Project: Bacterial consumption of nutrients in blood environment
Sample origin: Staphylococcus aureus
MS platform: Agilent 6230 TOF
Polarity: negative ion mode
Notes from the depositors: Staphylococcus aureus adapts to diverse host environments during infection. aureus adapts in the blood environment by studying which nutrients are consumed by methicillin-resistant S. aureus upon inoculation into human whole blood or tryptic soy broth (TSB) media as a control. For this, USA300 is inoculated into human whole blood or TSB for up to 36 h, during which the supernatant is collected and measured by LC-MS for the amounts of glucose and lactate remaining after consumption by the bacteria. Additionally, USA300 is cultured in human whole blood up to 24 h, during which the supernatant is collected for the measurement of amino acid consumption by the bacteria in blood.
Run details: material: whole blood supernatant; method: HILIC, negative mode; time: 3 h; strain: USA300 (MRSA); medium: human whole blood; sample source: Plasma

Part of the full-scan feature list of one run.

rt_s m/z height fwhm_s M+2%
1137 500.852 6.9e3 54 -
1138 211.958 9.5e3 14 -
1138 258.919 8.7e3 28 -
1138 284.947 6.2e3 13 -
1139 360.883 6.4e3 12 -
1139 283.000 6.1e3 9 -
1140 398.903 7.1e3 50 -
1142 290.936 9.8e3 23 -
1142 352.915 8.1e3 47 -
1142 486.868 6.7e3 28 -
1143 155.005 3.6e4 44 -
1143 506.867 7.4e3 22 -
1145 240.932 9.4e3 14 -
1145 190.931 7.9e3 27 -
1146 466.872 7.6e3 31 -
1147 1021.591 1.2e4 7 -
1147 1038.002 8.1e3 7 -
1147 444.888 7.7e3 10 -
1147 484.874 7.2e3 25 -
1148 128.972 1.4e4 43 -
1148 452.860 6.9e3 33 -
1148 524.831 6.5e3 61 -
1148 322.918 6.3e3 6 -
1148 460.872 6.2e3 5 -
1149 90.129 1.6e4 7 -
1149 522.829 7.1e3 33 -
1149 360.890 6.5e3 21 -
1150 212.962 1.3e4 7 -
1150 290.933 1.0e4 14 -
1151 456.866 6.7e3 23 -
1152 532.831 6.7e3 43 -
1154 438.884 8.5e3 10 -
1154 354.921 8.2e3 13 -
1155 205.960 7.9e3 115 -
1156 362.888 1.5e4 5 -
1156 284.943 6.2e3 9 -
1157 212.957 1.3e4 19 -
1157 231.957 6.1e3 12 -
1158 440.874 9.0e3 12 -
1158 486.860 6.7e3 9 -
1158 462.852 6.1e3 32 -
1159 283.003 6.3e3 40 -
1160 1037.994 9.6e3 9 -
1160 466.878 7.1e3 11 -
1160 354.918 6.9e3 6 -
1160 422.865 6.6e3 12 -
1161 209.954 1.7e4 6 -
1161 550.858 8.3e3 81 -
1161 206.958 7.4e3 123 -
1161 464.850 6.4e3 6 -
1161 318.928 6.2e3 42 -
1162 472.887 1.0e4 37 -
1162 240.932 8.5e3 10 -
1162 424.891 6.4e3 23 -
1163 346.908 1.2e4 138 -
1163 446.877 7.1e3 16 -
1163 195.938 6.1e3 15 -
1164 211.962 1.1e4 8 -
1164 294.894 7.5e3 10 -
1165 460.871 8.4e3 19 -
1165 486.868 8.2e3 36 -
1165 258.922 8.0e3 48 -
1165 444.893 7.5e3 8 -
1165 506.862 7.3e3 31 -
1165 466.868 6.9e3 8 -
1165 474.872 6.7e3 49 -
1165 528.841 6.6e3 70 -
1166 362.931 9.2e3 68 -
1166 76.959 6.1e3 144 -
1167 276.923 7.3e3 38 -
1168 312.911 7.3e3 11 -
1168 482.863 6.5e3 8 -
1169 352.916 7.9e3 43 -
1169 484.868 6.6e3 27 -
1170 466.873 7.5e3 7 -
1173 111.864 1.3e4 14 -
1173 1038.012 9.5e3 28 -
1174 550.860 8.0e3 82 -
1174 490.866 6.3e3 11 -
1176 195.938 6.4e3 11 -
1178 290.935 1.2e4 51 -
1178 190.933 7.3e3 76 -
1178 484.876 7.0e3 9 -
1178 444.883 6.7e3 6 -
1179 231.954 7.0e3 54 -
1180 236.953 7.3e3 9 -
1180 489.879 6.1e3 18 -
1181 1038.001 8.4e3 7 -
1181 252.937 7.4e3 33 -
1182 196.949 1.2e4 20 -
1182 460.867 7.8e3 15 -
1185 90.127 1.7e4 8 -
1186 444.894 7.3e3 8 -
1187 155.004 3.3e4 6 -
1187 566.853 7.6e3 56 -
1187 482.866 6.1e3 14 -
1188 524.830 6.3e3 37 -
1189 474.879 6.2e3 15 -
1189 342.994 6.1e3 12 -
1190 448.862 6.4e3 57 -
1192 212.959 1.4e4 19 -
1192 446.879 7.4e3 16 -
1192 566.849 6.9e3 12 -
1192 489.885 6.3e3 32 -
1194 211.964 9.6e3 10 -
1195 362.887 1.4e4 17 -
1195 240.931 1.0e4 84 -
1195 466.878 7.8e3 8 -
1195 360.882 6.5e3 35 -
1196 1035.817 9.7e3 7 -
1196 294.922 9.3e3 7 -
1196 444.886 7.3e3 12 -
1196 462.848 6.6e3 30 -
1196 544.830 6.4e3 8 -
1197 582.837 6.6e3 35 -
1198 128.973 1.4e4 29 -
1198 470.865 6.4e3 29 -
1199 430.869 1.1e4 195 -
1199 281.006 8.9e3 7 -
1199 398.904 7.7e3 66 -
1199 464.846 6.9e3 189 -
1201 90.135 1.6e4 10 -
1201 446.885 6.7e3 12 -
1201 360.885 6.3e3 19 -
1202 211.960 9.6e3 5 -
1202 276.922 6.9e3 18 -
1206 281.939 8.9e3 255 -
1206 284.943 7.1e3 9 -
1207 428.901 1.5e4 139 -
1207 460.869 7.9e3 53 -
1207 342.995 6.6e3 19 -
1208 232.924 2.7e4 305 -
1208 196.952 9.8e3 10 -
1209 486.868 6.8e3 8 -
1209 474.877 6.7e3 12 -
1210 466.873 7.7e3 34 -
1210 508.851 6.3e3 32 -
1210 422.860 6.2e3 6 -
1211 438.880 1.0e4 169 -
1211 252.936 6.6e3 11 -
1211 528.842 6.3e3 48 -
1212 111.859 1.3e4 8 -
1212 116.955 6.3e3 20 -
1212 335.925 6.2e3 7 -
1213 212.957 1.3e4 38 -
1215 294.895 7.5e3 17 -
1216 175.964 9.4e3 120 -
1216 522.834 7.9e3 70 -
1217 90.129 1.6e4 10 -
1217 1038.001 9.8e3 30 -
1217 486.874 7.0e3 7 -
1217 446.876 7.0e3 21 -
1221 482.860 6.5e3 31 -
1223 216.935 1.3e4 123 -
1223 484.871 7.5e3 60 -
1223 258.924 7.4e3 9 -
1223 462.853 7.2e3 18 -
1223 276.922 7.1e3 7 -
1223 490.868 7.1e3 44 -
1224 530.828 7.1e3 124 -
1225 460.863 7.1e3 15 -
1225 452.861 7.0e3 12 -
1225 434.869 6.6e3 85 -
1226 506.867 8.4e3 71 -
1226 544.837 7.8e3 42 -
1226 446.879 7.4e3 12 -
1226 342.993 6.6e3 50 -
1228 354.922 9.3e3 67 -
1228 231.954 7.0e3 38 -
1228 235.032 6.9e3 170 -
1228 283.001 6.7e3 34 -
1230 374.906 6.9e3 44 -
1230 318.926 6.3e3 54 -
1231 436.877 7.6e3 151 -
1231 252.939 7.0e3 9 -
1232 284.947 6.3e3 10 -
1233 444.889 9.3e3 118 -
1233 424.892 7.0e3 36 -
1233 195.935 6.6e3 9 -
1233 508.851 6.1e3 20 -
1234 211.958 8.3e3 8 -
1234 276.924 6.9e3 37 -
1235 198.965 1.2e4 397 -
1235 205.960 7.5e3 51 -
1236 234.917 8.2e3 39 -
1237 155.004 3.4e4 61 -
1237 454.857 7.4e3 164 -
1237 195.941 6.6e3 20 -
1238 362.933 8.0e3 10 -
1238 252.935 6.2e3 16 -
1239 196.950 1.0e4 40 -
1240 312.908 8.6e3 209 -
1240 236.949 7.7e3 82 -
1240 466.871 7.1e3 18 -
1240 489.885 6.6e3 74 -
1240 474.876 6.5e3 40 -
1240 360.885 6.2e3 21 -
1242 234.916 8.9e3 12 -
1242 1038.005 8.7e3 44 -
1242 258.920 7.8e3 57 -
